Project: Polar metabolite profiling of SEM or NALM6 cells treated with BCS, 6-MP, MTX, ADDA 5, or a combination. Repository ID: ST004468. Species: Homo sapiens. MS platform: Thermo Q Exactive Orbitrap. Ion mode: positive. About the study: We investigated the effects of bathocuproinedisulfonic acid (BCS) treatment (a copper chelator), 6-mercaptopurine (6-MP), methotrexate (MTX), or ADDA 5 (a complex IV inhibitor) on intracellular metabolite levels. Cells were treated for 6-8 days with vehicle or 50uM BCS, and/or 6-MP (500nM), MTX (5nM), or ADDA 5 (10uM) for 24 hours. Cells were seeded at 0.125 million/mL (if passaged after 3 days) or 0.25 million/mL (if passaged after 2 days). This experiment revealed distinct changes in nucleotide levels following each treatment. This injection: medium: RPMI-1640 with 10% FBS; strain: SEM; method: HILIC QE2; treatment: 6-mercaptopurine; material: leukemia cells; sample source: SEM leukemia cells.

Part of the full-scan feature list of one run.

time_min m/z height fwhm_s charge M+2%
10.28 204.087 2.2e6 15 1 -
10.36 294.081 1.7e6 26 1 -
10.38 293.097 1.2e7 15 1 2
10.40 192.050 9.8e6 18 1 -
10.40 231.097 2.0e6 16 1 -
10.40 451.119 1.2e6 18 1 -
10.43 210.061 1.3e7 15 1 -
10.43 191.066 5.9e6 16 1 -
10.43 233.027 5.1e6 12 1 -
10.43 174.040 2.9e6 18 1 -
10.43 276.071 1.2e6 25 - -
10.43 266.087 1.2e6 51 - -
10.45 350.071 6.8e6 24 1 2
10.45 329.061 2.6e6 13 1 -
10.45 332.061 2.5e6 27 - -
10.45 390.064 2.3e6 28 - -
10.45 213.048 1.4e6 13 - -
10.48 84.044 4.5e6 41 - -
10.48 102.055 4.3e6 41 - -
10.48 278.087 3.0e6 31 1 -
10.48 118.086 2.9e6 379 - -
10.48 402.087 2.9e6 6 - -
10.48 322.076 2.6e6 19 1 -
10.48 257.076 2.0e6 28 1 -
10.48 296.097 1.7e6 22 - -
10.48 131.053 1.6e6 37 - -
10.48 384.077 1.4e6 9 - -
10.48 366.066 1.2e6 6 - -
10.50 291.082 3.5e6 15 1 -
10.50 368.082 1.2e6 25 1 -
10.53 244.045 2.2e6 15 1 -
10.55 204.050 5.5e6 13 1 -
10.58 231.011 7.9e6 13 1 2
10.60 314.108 2.9e6 12 1 -
10.60 337.087 1.6e6 46 - -
10.67 263.123 3.8e6 12 1 -
10.67 371.129 1.3e6 33 1 -
10.80 598.000 1.2e6 24 1 -
10.85 319.077 1.2e6 18 1 -
10.87 339.103 1.4e6 47 - -
10.90 347.072 8.7e6 18 1 2
10.90 369.053 4.5e6 12 1 3
10.90 329.061 1.3e6 18 1 -
10.95 489.085 2.0e6 15 1 -
11.00 391.098 3.4e6 15 1 -
11.05 261.071 1.7e6 16 1 -
11.05 322.076 1.4e6 34 - -
11.05 377.082 1.2e6 19 1 -
11.07 340.087 1.1e7 19 1 3
11.12 304.066 1.3e6 19 1 -
11.12 349.087 1.3e6 18 1 -
11.14 210.061 1.4e7 13 1 1
11.14 313.066 2.3e6 13 1 -
11.17 737.993 2.5e6 16 1 18
11.17 570.998 1.6e6 18 1 17
11.17 584.088 1.4e6 15 1 10
11.19 508.003 1.6e7 16 1 3
11.19 529.971 5.1e6 18 1 16
11.19 405.009 3.7e6 15 1 2
11.22 231.011 3.4e6 25 1 -
11.22 226.056 2.4e6 16 1 -
11.24 365.082 1.0e7 25 1 2
11.24 333.093 1.3e6 13 1 -
11.27 136.062 1.9e6 65 1 -
11.41 134.045 2.9e6 12 1 -
11.41 177.051 2.5e6 12 1 -
11.41 199.033 1.4e6 10 - -
11.46 247.056 3.9e6 12 1 2
11.54 277.103 1.8e6 12 1 -
11.59 305.098 3.6e6 12 1 -
11.59 327.080 2.7e6 12 1 -
11.61 225.072 2.5e6 39 1 -
11.61 208.045 2.2e6 58 1 -
11.64 190.035 3.4e6 53 1 -
11.64 229.045 2.1e6 37 1 -
11.64 230.027 1.2e6 28 1 -
11.79 377.082 1.3e6 16 1 6
11.81 216.050 2.0e6 12 1 -
11.84 236.124 1.5e6 21 1 -
11.84 260.040 1.4e6 12 1 -
11.86 364.098 1.4e7 12 1 -
11.89 347.072 3.9e6 22 1 -
11.93 247.056 5.0e6 15 1 2
11.96 307.077 4.3e6 13 1 2
11.98 123.040 1.6e6 16 1 16
12.03 162.076 1.1e7 19 1 1
12.03 366.066 7.0e6 16 1 3
12.06 180.087 1.2e7 39 1 -
12.06 322.076 3.9e6 16 1 2
12.26 484.976 4.6e6 15 1 4
12.26 502.002 1.6e6 15 1 4
12.28 506.945 1.7e6 17 1 15
12.28 547.972 1.2e6 17 1 16
12.31 364.098 4.6e6 14 1 -
12.38 307.077 2.2e6 12 1 2
12.51 363.066 2.0e6 14 1 -
12.59 483.992 1.7e6 18 1 3
12.74 380.042 2.6e6 14 1 5
13.21 523.998 1.2e6 17 1 3
13.27 363.055 3.7e6 15 1 3
13.27 385.037 2.3e6 17 1 3
13.27 408.113 1.6e6 17 1 4
13.27 345.045 1.5e6 15 1 3
13.37 347.072 1.3e6 14 1 3
13.39 381.026 1.2e6 15 1 5
13.93 171.149 2.5e6 52 - -
13.98 344.058 1.5e7 14 1 2
13.98 322.076 1.4e7 12 1 2
13.98 665.128 2.7e6 11 1 6
13.98 304.066 2.3e6 12 1 2
13.98 367.134 1.6e6 12 1 3
14.00 360.032 1.6e6 14 1 7
14.06 155.127 1.9e6 8 - -
14.18 155.127 2.9e6 15 - -
14.18 137.104 1.9e6 22 - -
14.72 171.149 2.5e6 49 - -
14.75 175.119 6.0e7 26 1 -
14.77 185.127 2.0e7 27 - -
15.10 149.023 1.2e6 25 - -
15.72 149.023 1.2e6 19 - -
16.00 149.023 1.3e6 50 - -
16.83 149.023 1.2e6 19 - -
16.96 176.103 2.9e6 33 - -
17.14 118.086 2.0e6 212 - -
17.17 128.954 1.3e6 87 1 -
17.40 149.023 1.3e6 23 - -
17.51 163.071 1.6e6 34 1 -
17.79 149.023 1.2e6 16 - -
17.84 165.087 1.0e7 34 1 1
17.89 128.954 1.7e6 33 - -
18.02 149.023 1.2e6 19 - -
18.46 171.149 2.7e6 282 - -
18.49 146.165 1.7e6 234 - -
18.54 130.958 1.3e6 6 - -
18.59 128.953 3.3e8 7 - -
18.71 968.775 1.6e6 22 1 -
18.73 275.913 3.5e6 31 - -
18.73 822.793 2.7e6 25 - -
18.73 358.892 2.2e6 26 - -
18.73 665.819 1.3e6 19 - -
18.75 552.811 2.0e7 25 - -
18.75 592.802 8.6e6 25 1 10
18.75 658.773 7.9e6 25 1 -
18.75 530.829 7.0e6 25 1 5
18.75 508.846 6.9e6 25 1 5
18.75 636.792 5.7e6 23 - -
18.75 420.866 3.4e6 26 1 -
18.75 130.958 3.2e6 20 - -
18.75 698.764 3.1e6 23 - -
18.75 782.774 2.7e6 23 1 -
18.75 276.914 2.2e6 28 - -
18.75 804.758 2.1e6 25 - -
18.75 541.820 1.9e6 22 - -
18.75 499.827 1.5e6 23 - -
18.75 581.837 1.5e6 20 - -
18.75 128.961 1.2e6 13 - -
18.78 340.881 9.3e7 28 1 2
18.78 446.846 4.4e7 25 - -
18.78 486.838 2.3e7 25 1 3
18.78 614.809 5.7e6 25 1 6
18.78 296.917 5.2e6 32 - -
18.78 764.736 3.2e6 23 1 -
18.78 354.895 2.5e6 25 - -
18.78 742.756 1.7e6 22 1 -
18.78 707.810 1.4e6 19 - -
18.78 605.791 1.3e6 20 - -
18.80 128.953 4.7e8 28 - -
18.80 274.910 1.4e8 29 - -
18.80 234.917 1.4e8 31 1 1
18.80 380.874 6.0e7 28 1 2
18.80 424.864 1.1e7 26 1 4
18.80 402.882 1.0e7 28 - -
18.80 570.846 6.1e6 25 1 -
18.80 654.828 5.2e6 25 1 -
18.80 486.864 5.1e6 25 1 4
18.80 676.809 5.0e6 25 - -
18.80 698.791 4.6e6 23 - -
18.80 464.882 3.5e6 29 1 -
18.80 906.775 2.8e6 25 1 -
18.80 884.792 2.1e6 22 - -
18.80 990.758 1.8e6 19 1 -
18.80 826.738 1.4e6 22 - -
18.80 718.801 1.2e6 19 - -
18.83 168.946 3.7e7 32 1 -
18.83 318.899 1.1e7 29 1 -
18.83 208.938 6.9e6 32 - -
18.83 592.828 6.4e6 25 - -
18.83 632.846 3.3e6 28 1 6
18.83 738.810 3.2e6 23 - -
18.83 720.774 3.1e6 23 - -
18.83 548.865 3.0e6 26 1 -
18.83 716.828 2.7e6 25 1 -
18.83 928.758 2.3e6 20 - -
18.83 760.791 2.0e6 25 1 -
18.83 800.810 1.9e6 25 - -
18.83 526.883 1.6e6 26 - -
18.83 844.773 1.3e6 23 - -
18.83 696.819 1.2e6 20 1 -
18.83 634.819 1.2e6 23 - -
18.85 314.902 6.5e6 28 1 -
18.85 252.928 3.1e6 32 - -
18.85 128.949 3.0e6 31 - -
18.85 380.899 2.0e6 28 - -
18.85 466.841 1.4e6 23 - -
18.85 128.960 1.3e6 28 - -
18.85 553.814 1.2e6 28 - -
18.90 129.957 5.5e6 32 - -
18.90 447.849 2.1e6 25 - -
18.90 212.936 1.3e6 32 - -
18.95 128.957 2.8e6 13 - -
19.00 128.949 1.9e6 15 - -
19.02 149.023 1.5e6 91 - -
19.32 250.891 2.6e6 14 1 6
19.32 290.884 2.3e6 12 1 6
19.32 356.855 1.4e6 12 - -
19.34 144.927 1.3e7 9 1 6
19.39 306.858 1.4e6 12 - -
19.42 266.865 1.7e6 15 1 13
19.47 160.901 1.3e7 9 1 14
19.50 78.956 1.3e6 29 - -
19.52 282.839 1.6e6 37 1 22
19.55 162.899 2.0e6 9 1 4
19.60 298.813 1.5e6 31 1 28
19.62 176.875 1.1e7 25 1 21
19.62 94.930 3.6e6 26 - -
19.85 171.149 2.5e6 29 - -
19.98 149.023 1.2e6 12 - -
